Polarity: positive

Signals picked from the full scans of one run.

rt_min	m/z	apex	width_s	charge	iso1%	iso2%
0.94	277.105	2.0e2	3	-	-	-
0.94	349.065	1.6e2	2	-	-	-
0.94	123.051	1.3e2	2	-	-	-
0.94	685.222	1.3e2	2	-	-	-
0.95	1408.405	1.0e2	4	-	-	-
0.96	381.052	3.6e3	8	-	-	-
0.96	382.067	1.3e3	7	-	-	-
0.96	383.069	1.1e3	7	1	16	-
0.96	723.179	5.4e2	5	1	34	16
0.96	365.099	3.5e2	8	-	-	-
0.96	1065.281	2.6e2	5	1	43	-
0.96	503.196	1.8e2	4	-	-	-
0.96	476.150	1.5e2	8	-	-	-
0.96	161.090	1.1e2	5	-	-	-
0.96	1578.958	8.8e1	3	-	-	-
0.96	219.094	7.9e1	4	-	-	-
0.96	738.137	9.0e1	8	-	-	-
0.96	739.146	8.1e1	6	-	-	-
0.96	448.155	7.9e1	5	-	-	-
0.97	460.192	3.5e2	3	-	-	-
0.97	1139.220	9.3e1	4	-	-	-
0.97	1201.211	8.7e1	4	1	44	-
0.97	643.148	8.2e1	4	-	-	-
0.98	118.082	2.0e2	3	-	-	-
0.99	516.993	1.4e2	6	-	-	-
0.99	797.114	1.4e2	4	-	-	-
0.99	859.105	1.3e2	6	1	42	27
0.99	455.012	7.3e1	5	-	-	-
1.01	277.025	8.2e1	8	-	-	-
1.13	242.984	1.5e2	8	-	-	-
1.29	460.197	8.6e1	4	-	-	-
1.29	118.082	1.8e2	3	-	-	-
1.30	484.107	2.6e2	3	-	-	-
1.31	217.125	1.1e2	2	-	-	-
1.31	146.086	1.0e2	4	-	-	-
1.32	161.089	1.2e2	3	-	-	-
1.41	133.028	1.4e2	6	1	11	-
1.42	150.054	2.1e2	7	1	10	-
1.50	242.986	1.7e2	7	1	14	-
1.51	169.009	1.4e2	7	-	-	-
1.54	437.965	1.6e2	7	-	-	-
1.54	129.015	1.5e2	8	-	-	-
1.55	393.975	1.9e2	7	1	21	-
1.55	438.972	1.5e2	6	-	-	-
1.56	138.999	1.3e2	8	-	-	-
1.56	440.979	7.3e1	3	-	-	-
1.66	337.084	1.1e2	8	2	31	-
1.68	337.079	1.0e2	6	-	-	-
1.78	123.038	4.6e2	5	-	-	-
1.80	643.154	5.7e2	3	1	26	-
1.80	322.075	5.2e2	4	1	20	-
1.80	130.046	1.5e2	5	-	-	-
1.80	330.052	1.5e2	4	-	-	-
1.80	514.115	1.4e2	4	-	-	-
1.80	696.059	7.5e1	2	-	-	-
1.81	322.582	1.7e2	5	-	-	-
1.83	332.127	3.1e2	3	-	-	-
1.83	113.033	1.1e2	3	-	-	-
1.87	147.041	9.3e1	4	-	-	-
1.87	666.060	8.7e1	3	1	48	-
1.88	613.142	7.9e2	3	1	26	14
1.88	182.072	6.8e2	4	-	-	-
1.88	165.047	4.9e2	4	1	16	-
1.88	136.070	2.6e2	3	-	-	-
1.88	484.105	1.9e2	3	-	-	-
1.88	666.051	9.3e1	3	1	45	-
1.89	307.070	5.2e2	4	2	36	-
1.89	308.078	1.6e2	4	-	-	-
1.89	346.048	1.6e2	3	-	-	-
1.89	407.990	1.3e2	4	-	-	-
1.89	183.079	1.3e2	4	-	-	-
1.89	355.065	9.8e1	3	-	-	-
1.89	269.156	7.3e1	3	1	21	-
1.89	101.019	1.8e2	3	-	-	-
1.89	289.964	1.0e2	5	-	-	-
1.92	170.040	8.3e1	4	-	-	-
1.95	348.063	4.6e2	3	-	-	-
1.96	132.096	4.0e2	3	-	-	-
1.98	269.101	4.8e2	2	1	19	-
1.99	136.057	3.7e2	3	-	-	-
2.05	132.094	5.7e2	3	-	-	-
2.05	152.053	1.5e2	3	-	-	-
2.05	133.102	7.9e1	3	1	14	-
2.16	229.149	1.4e2	3	-	-	-
2.19	261.142	1.1e2	4	-	-	-
2.30	538.117	8.0e1	2	-	-	-
2.32	158.960	7.4e1	6	-	-	-
2.42	158.958	7.6e1	14	-	-	-
2.52	349.985	3.0e2	3	-	-	-
2.52	219.962	7.7e1	2	-	-	-
2.55	120.073	6.4e2	3	-	-	-
2.55	121.081	1.2e2	3	-	-	-
2.55	131.046	7.2e1	3	-	-	-
2.60	137.056	8.1e1	3	-	-	-
2.60	434.152	7.4e1	6	-	-	-
2.61	158.959	7.9e1	8	-	-	-
2.65	384.108	2.0e2	3	-	-	-
2.71	220.111	3.7e2	2	-	-	-
2.71	404.144	9.6e1	3	-	-	-
2.73	219.129	1.7e2	3	-	-	-
2.91	158.957	7.6e1	5	-	-	-
2.93	474.162	5.4e2	3	1	26	-
2.93	319.131	8.3e1	3	-	-	-
3.04	158.958	1.0e2	30	-	-	-
3.04	298.091	2.7e2	3	-	-	-
3.06	501.109	2.0e2	3	-	-	-
3.09	235.139	2.2e2	3	-	-	-
3.12	229.149	7.4e1	8	-	-	-
3.15	448.182	5.7e2	3	1	26	-
3.20	205.091	3.1e2	3	-	-	-
3.20	189.069	1.3e2	3	-	-	-
3.24	307.162	1.2e2	4	-	-	-
3.34	265.148	9.5e1	3	-	-	-
3.36	231.163	1.9e2	3	-	-	-
3.51	611.146	1.1e2	3	-	-	-
3.56	347.121	1.1e2	4	-	-	-
3.58	158.957	9.2e1	16	-	-	-
3.60	582.139	2.0e3	3	1	30	7
3.60	613.120	7.6e1	5	-	-	-
3.61	1161.262	2.2e2	3	-	-	-
3.61	1214.188	7.6e1	3	-	-	-
3.62	581.129	4.4e3	3	-	-	-
3.62	580.126	1.1e2	4	-	-	-
3.64	438.180	1.5e2	3	-	-	-
3.65	177.049	1.6e2	4	1	14	-
3.67	449.100	8.0e1	3	-	-	-
3.72	243.043	9.7e1	3	-	-	-
3.76	158.957	9.2e1	13	-	-	-
3.77	595.147	1.5e2	3	-	-	-
3.79	634.048	8.1e1	6	-	-	-
3.80	582.139	3.9e3	4	1	33	8
3.80	1161.263	3.4e2	3	1	56	24
3.80	1741.391	2.5e2	3	1	85	-
3.80	613.124	1.8e2	5	1	30	-
3.80	1214.173	1.6e2	5	1	79	-
3.80	603.114	1.2e2	9	1	32	-
3.80	608.089	9.8e1	5	1	40	-
3.81	563.127	2.2e2	7	-	-	-
3.81	580.130	2.1e2	4	-	-	-
3.81	579.120	1.5e2	4	-	-	-
3.81	608.098	1.0e2	7	-	-	-
3.81	680.052	7.8e1	5	-	-	-
3.86	408.172	1.6e2	4	-	-	-
3.86	1215.168	8.0e1	3	-	-	-
3.87	581.126	5.0e3	4	-	-	-
3.87	245.179	1.9e2	3	1	10	-
3.88	1145.268	1.3e2	2	-	-	-
3.89	565.133	4.5e3	3	1	39	10
3.90	547.124	9.6e1	3	-	-	-
3.92	612.151	3.5e3	3	1	33	9
3.92	633.132	1.1e2	4	-	-	-
3.93	449.097	2.8e2	3	1	29	-
3.93	664.055	1.9e2	4	-	-	-
3.93	610.141	1.9e2	3	-	-	-
3.93	665.062	1.7e2	3	-	-	-
3.93	643.132	1.3e2	4	-	-	-
3.93	1274.199	1.3e2	2	1	97	46
3.94	515.129	1.1e2	2	-	-	-
3.97	727.190	1.1e2	3	1	50	-
3.97	422.150	1.0e2	3	-	-	-
3.99	291.167	7.5e1	3	-	-	-
4.00	595.152	1.9e2	3	-	-	-
4.02	337.049	1.5e2	4	-	-	-
4.06	1129.282	2.3e2	3	-	-	-
4.06	587.122	1.3e2	3	-	-	-
4.06	567.333	1.2e2	3	-	-	-
4.07	566.142	4.0e3	3	1	31	6
4.07	547.129	3.5e2	3	-	-	-
4.07	245.179	1.5e2	3	-	-	-
4.08	957.120	1.3e2	3	1	46	-
4.08	956.113	1.2e2	4	-	-	-
4.08	730.031	2.3e2	3	1	60	-
4.08	341.070	2.3e2	4	-	-	-
4.08	1294.171	7.3e1	2	1	118	-
4.09	340.062	9.2e2	3	-	-	-
4.09	341.075	2.1e2	3	-	-	-
4.09	1068.081	1.4e2	3	-	-	-
4.09	437.982	1.3e2	4	-	-	-
4.09	727.192	8.0e1	3	1	39	-
4.09	787.205	7.4e1	3	1	68	-
4.10	434.010	9.0e1	3	1	27	-
4.12	449.090	2.3e3	3	-	-	-
4.12	450.101	7.0e2	3	-	-	-
4.12	448.087	8.1e1	3	-	-	-
4.15	773.169	1.1e2	3	-	-	-
4.16	566.142	2.5e3	4	1	28	6
4.16	547.129	2.1e2	4	1	37	-
4.16	587.126	1.4e2	4	-	-	-
4.16	1129.281	8.4e1	3	-	-	-
4.16	618.053	8.0e1	5	-	-	-
4.20	181.046	8.9e1	3	-	-	-
4.24	611.142	7.2e1	11	-	-	-
4.29	596.155	3.4e3	3	1	31	7
4.29	433.103	3.3e2	2	1	24	-
4.29	648.062	2.0e2	3	-	-	-
4.29	617.133	1.5e2	4	1	29	-
4.30	649.069	1.7e2	4	-	-	-
4.30	1242.207	1.4e2	3	1	91	-
4.35	480.212	5.0e2	3	1	30	8
4.39	757.174	7.5e3	3	1	36	12
4.39	811.099	8.6e1	3	-	-	-
4.39	179.065	7.7e1	4	-	-	-
4.42	787.185	6.8e3	3	1	36	12
4.42	626.166	3.5e3	3	1	31	8
4.42	482.224	4.1e2	3	1	29	10
4.42	463.109	2.1e2	4	1	22	-
4.42	678.068	1.4e2	4	-	-	-
4.42	647.148	1.1e2	4	1	31	-
4.42	819.179	8.3e1	4	-	-	-
4.43	679.076	1.2e2	4	-	-	-
4.45	536.140	1.2e2	3	-	-	-
4.46	535.130	3.6e2	3	-	-	-
4.46	481.218	8.9e1	3	-	-	-
4.51	482.229	3.7e2	3	1	25	6
4.51	801.209	9.0e1	4	1	42	-
4.52	653.121	8.5e1	5	1	24	-
4.53	683.129	7.6e2	3	1	34	-
4.56	433.102	4.9e2	4	1	24	6
4.56	595.152	3.7e2	6	1	34	-
4.58	757.178	1.6e2	4	1	37	-
4.59	787.185	1.4e2	5	-	-	-
4.62	581.139	2.0e2	4	1	27	-
4.63	347.159	1.8e2	3	1	23	-
4.64	339.062	5.4e2	3	-	-	-
4.65	669.148	2.4e2	3	1	31	-
4.66	503.179	4.8e2	4	1	31	-
4.66	757.179	4.3e2	3	1	40	-
4.66	311.120	1.6e2	3	-	-	-
4.66	341.127	1.3e2	4	-	-	-
4.66	593.132	1.3e2	4	1	34	-
4.66	538.217	1.0e2	4	-	-	-
4.66	520.182	8.7e1	3	-	-	-
4.68	787.187	1.5e2	4	-	-	-
4.68	147.042	1.3e2	3	-	-	-
4.72	463.113	4.5e2	3	-	-	-
4.74	450.101	7.0e2	3	1	24	-
4.74	287.049	1.1e2	4	-	-	-
4.74	448.087	7.7e1	4	-	-	-
4.74	655.176	1.2e2	3	-	-	-
4.75	339.064	2.3e2	4	-	-	-
4.77	479.106	6.1e2	3	1	24	10
4.78	321.054	9.8e1	2	-	-	-
4.78	801.214	8.8e1	3	-	-	-
4.85	802.208	3.9e3	3	1	33	9
4.85	177.049	9.7e1	4	1	16	-
4.86	741.186	4.5e3	3	1	36	11
4.87	331.074	5.1e2	3	1	23	-
4.87	493.121	5.0e2	3	1	30	-
4.88	771.177	1.1e4	2	-	-	-
4.88	772.198	4.4e3	4	1	33	9
4.88	824.117	1.3e2	3	-	-	-
4.88	825.109	1.3e2	3	1	40	-
4.89	793.167	1.4e2	3	1	53	-
4.90	655.173	3.4e2	3	-	-	-
4.91	385.123	1.0e2	3	-	-	-
4.95	515.144	3.2e2	3	1	28	-
4.96	579.159	3.0e2	3	-	-	-
4.97	580.154	8.9e1	5	-	-	-
4.98	158.958	1.1e2	56	-	-	-
5.00	671.177	8.3e1	5	-	-	-
5.04	639.175	2.3e3	3	1	35	10
5.07	609.167	7.3e2	3	1	32	-
5.11	577.139	4.7e2	4	1	34	12
5.12	625.162	4.0e2	3	1	32	9
5.12	447.174	1.2e2	3	-	-	-
5.12	742.190	2.3e2	3	1	32	-
5.12	317.024	2.2e2	5	1	16	-
5.13	569.171	9.0e1	4	-	-	-
5.14	595.157	1.9e2	3	-	-	-
5.14	788.189	7.2e1	3	1	37	-
5.15	801.206	2.0e2	4	-	-	-
5.15	802.200	9.1e1	4	-	-	-
5.17	771.197	5.4e2	4	1	41	13
5.18	639.181	8.4e1	5	1	35	-
5.21	433.102	3.6e2	3	-	-	-
5.23	353.078	6.2e2	3	1	19	4
5.26	859.174	4.3e2	4	1	44	14
5.29	985.240	2.7e3	3	1	49	17
5.29	494.115	2.5e3	4	-	-	-
5.29	495.131	7.6e2	4	-	-	-
5.29	496.127	1.6e2	4	-	-	-
5.29	588.060	8.9e1	5	-	-	-
5.29	1007.227	7.6e1	3	-	-	-
5.30	492.116	1.7e2	4	-	-	-
5.30	331.074	1.5e2	6	-	-	-
5.30	1038.154	1.4e2	5	1	95	-
5.30	757.188	1.0e2	3	-	-	-
5.32	955.232	3.7e2	3	1	48	-
5.33	463.109	1.8e3	3	1	27	6
5.33	214.174	3.1e2	3	1	18	-
5.34	507.106	1.4e2	3	1	21	-
5.34	845.191	1.0e2	3	1	32	-
5.46	659.187	1.1e2	3	-	-	-
5.50	831.211	4.4e2	3	-	-	-
5.51	493.123	5.7e2	4	1	26	7
5.52	771.197	1.4e2	4	1	41	-
5.53	719.202	9.5e2	4	1	40	10
5.53	754.238	1.5e2	3	1	57	-
5.54	689.190	8.9e2	3	1	35	11
5.54	515.140	2.9e2	4	1	38	-
5.54	759.192	1.6e2	4	-	-	-
5.56	801.207	1.9e2	4	1	44	17
5.56	715.174	7.8e1	3	1	35	-
5.64	659.183	1.6e2	3	-	-	-
5.64	719.206	1.3e2	3	1	39	-
5.67	801.208	4.0e2	4	1	41	-
5.69	567.158	1.4e2	3	1	34	-
5.72	689.193	9.1e2	4	1	35	13
5.73	773.227	7.4e1	5	-	-	-
5.74	771.202	2.1e2	4	1	37	-
5.78	411.030	2.2e2	4	-	-	-
5.80	579.117	1.1e2	8	-	-	-
5.81	579.129	1.1e2	4	-	-	-
5.83	557.154	3.0e2	3	-	-	-
6.05	700.177	9.4e1	3	-	-	-
6.08	659.188	7.4e1	5	-	-	-
6.12	689.199	1.8e2	5	1	39	13
6.13	689.192	2.0e2	6	1	34	-
6.22	557.160	7.3e1	5	-	-	-
6.28	287.053	1.4e2	4	1	18	-
6.28	689.192	9.8e1	5	-	-	-
6.32	430.118	1.2e2	5	-	-	-
6.32	399.194	1.2e2	3	-	-	-
6.34	669.172	7.5e1	5	1	46	-
6.40	761.212	1.5e3	4	1	37	11
6.40	557.153	7.2e2	4	1	31	-
6.40	801.205	4.0e2	4	1	33	13
6.40	810.266	7.9e1	4	-	-	-
6.41	796.253	3.6e2	4	1	44	-
6.41	873.157	1.3e2	3	1	58	-
6.47	419.089	8.9e1	3	1	26	-
7.06	331.072	8.8e2	6	1	23	5
7.07	332.081	1.8e2	8	1	26	-
7.09	527.146	3.1e2	7	-	-	-
7.14	301.064	9.6e1	7	-	-	-
7.14	679.423	9.2e1	4	-	-	-
7.15	351.206	7.2e2	6	1	24	-
7.15	293.207	4.5e2	6	1	21	-
7.15	710.355	4.4e2	5	1	65	-
7.15	275.193	6.7e2	6	-	-	-
7.15	364.128	2.5e2	6	-	-	-
7.15	195.134	2.1e2	6	1	16	-
7.15	276.201	1.5e2	6	-	-	-
7.15	713.358	1.3e2	4	1	51	52
7.15	383.150	1.1e2	6	-	-	-
7.16	385.143	7.7e1	3	-	-	-
7.17	266.054	9.1e1	4	-	-	-
7.29	527.145	2.1e2	7	-	-	-
7.37	128.950	8.0e1	33	-	-	-
7.37	130.964	7.3e1	55	-	-	-
7.42	113.962	8.0e1	59	-	-	-
7.48	111.016	8.5e1	89	-	-	-
7.57	714.386	4.9e2	5	1	66	25
7.57	295.222	4.3e2	8	1	22	-
7.57	277.211	2.9e2	8	1	20	-
7.57	195.133	2.6e2	8	1	19	-
7.57	717.398	1.6e2	5	-	-	-
7.57	149.130	9.8e1	8	-	-	-
7.57	683.461	8.4e1	5	1	52	-
7.58	353.222	7.1e2	8	1	21	-
7.58	366.144	1.2e2	7	-	-	-
7.58	266.057	1.2e2	8	-	-	-
7.58	612.278	7.6e1	3	1	55	-
7.59	387.163	8.1e1	9	-	-	-
7.67	179.137	4.6e2	8	-	-	-
7.67	598.306	3.2e2	5	1	62	18
7.68	161.128	3.9e2	9	-	-	-
7.68	482.224	3.7e2	7	1	45	13
7.68	197.150	1.8e2	8	1	12	-
7.68	279.084	1.3e2	3	-	-	-
7.68	180.144	8.7e1	8	-	-	-
7.68	485.236	8.1e1	6	-	-	-
7.69	269.079	1.4e2	9	-	-	-
7.70	238.060	1.4e2	8	-	-	-
7.75	279.089	1.3e2	5	-	-	-
7.91	549.297	2.1e2	10	1	30	6
7.93	567.307	9.1e1	11	-	-	-
8.05	128.950	7.7e1	56	-	-	-
8.52	158.959	1.7e2	161	-	-	-
8.63	113.962	7.5e1	120	-	-	-
8.69	113.960	7.3e1	7	1	14	-
8.88	128.949	8.0e1	40	-	-	-
9.03	105.070	7.8e1	5	-	-	-
9.05	409.153	2.5e2	19	1	27	-
9.06	387.171	6.1e2	18	1	31	-
9.06	418.215	2.2e2	20	-	-	-
9.06	404.198	8.3e1	9	-	-	-
9.06	432.230	1.3e2	19	1	30	-
9.06	105.067	9.5e1	17	-	-	-
10.38	518.315	1.2e2	10	-	-	-
10.38	158.957	1.1e2	7	-	-	-
10.40	158.959	1.2e2	81	-	-	-
10.47	694.385	9.7e1	17	-	-	-
10.49	700.341	7.7e1	10	1	40	-
10.52	353.262	1.8e2	7	1	32	-
10.54	699.344	1.7e2	23	1	41	-
10.55	730.272	1.0e2	8	-	-	-
10.57	476.268	1.8e2	25	-	-	-
10.60	353.260	1.4e2	3	1	28	-
10.64	518.312	6.0e2	22	1	30	-
